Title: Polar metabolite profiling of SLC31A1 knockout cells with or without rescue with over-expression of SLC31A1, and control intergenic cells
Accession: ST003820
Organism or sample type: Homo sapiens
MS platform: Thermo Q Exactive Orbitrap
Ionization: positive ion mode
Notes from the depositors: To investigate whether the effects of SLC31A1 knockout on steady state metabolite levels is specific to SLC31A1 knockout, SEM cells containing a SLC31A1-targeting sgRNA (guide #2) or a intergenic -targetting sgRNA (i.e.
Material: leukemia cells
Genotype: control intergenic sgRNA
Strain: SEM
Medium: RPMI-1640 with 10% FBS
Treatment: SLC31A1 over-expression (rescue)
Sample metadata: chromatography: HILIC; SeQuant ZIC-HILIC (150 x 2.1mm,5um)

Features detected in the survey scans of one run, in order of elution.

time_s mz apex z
67 250.094 3.0e5 -
67 203.113 3.0e5 -
67 164.101 2.9e5 -
67 300.157 2.8e5 -
67 262.143 2.7e5 -
67 274.130 2.6e5 -
67 203.129 2.6e5 -
67 231.099 2.6e5 -
67 219.088 2.4e5 -
69 103.087 3.0e6 -
80 119.082 1.0e6 -
87 194.118 5.0e5 -
91 179.126 3.1e5 -
95 887.565 2.0e6 1
95 577.519 1.8e6 1
95 625.519 1.8e6 1
95 385.274 1.8e6 -
95 117.066 1.2e6 -
95 812.543 1.2e6 1
95 814.559 1.2e6 1
95 884.544 1.2e6 -
95 885.547 1.2e6 1
95 930.425 7.8e5 -
95 339.289 6.0e5 -
95 909.545 4.8e5 -
96 748.524 2.4e6 1
96 762.529 2.0e6 1
96 629.551 1.8e6 1
96 902.576 1.5e6 1
96 603.534 1.4e6 -
96 878.570 1.2e6 -
96 918.371 1.0e6 -
96 436.342 9.8e5 -
96 818.569 9.2e5 -
96 653.550 6.8e5 -
96 865.578 6.7e5 -
96 930.605 6.7e5 -
96 442.289 4.9e5 -
98 858.600 2.6e6 1
98 885.368 2.6e6 1
98 663.454 1.6e6 -
98 742.538 1.5e6 1
98 882.602 1.4e6 1
98 357.214 1.4e6 -
98 822.600 1.4e6 1
98 820.584 1.4e6 1
98 691.546 1.1e6 -
98 654.332 9.4e5 -
98 852.555 8.2e5 -
98 828.553 8.1e5 -
98 89.617 7.3e5 -
98 826.630 6.9e5 -
98 864.573 6.7e5 -
98 606.554 6.4e5 -
98 901.345 5.6e5 1
98 727.546 5.6e5 -
99 149.023 3.3e6 -
99 796.584 3.1e6 -
99 860.616 2.9e6 1
99 776.556 2.7e6 1
99 818.605 2.5e6 1
99 684.203 2.3e6 -
99 880.588 2.0e6 1
99 610.184 1.9e6 1
99 822.634 1.8e6 1
99 89.842 1.8e6 -
99 685.204 1.7e6 1
99 778.537 1.7e6 1
99 90.066 1.7e6 -
99 824.615 1.5e6 -
99 87.176 1.2e6 -
99 84.396 1.2e6 -
99 86.952 1.0e6 -
99 89.618 9.5e5 -
99 92.733 9.0e5 -
99 92.509 8.8e5 -
99 681.484 8.6e5 -
99 90.178 8.5e5 -
99 89.954 7.9e5 -
99 498.804 7.9e5 -
99 761.516 7.6e5 -
99 888.646 7.2e5 -
99 90.290 7.2e5 -
99 87.287 7.0e5 -
99 92.507 7.0e5 -
99 774.542 6.4e5 -
99 824.579 6.4e5 -
99 92.731 6.2e5 -
99 702.214 6.2e5 -
99 85.842 5.8e5 -
99 184.069 5.2e5 -
99 87.063 5.2e5 -
99 928.589 5.2e5 -
99 81.170 5.0e5 -
99 736.526 4.9e5 -
99 190.145 4.9e5 -
99 83.062 4.8e5 -
99 89.728 4.8e5 -
99 81.169 4.7e5 -
99 92.957 4.5e5 -
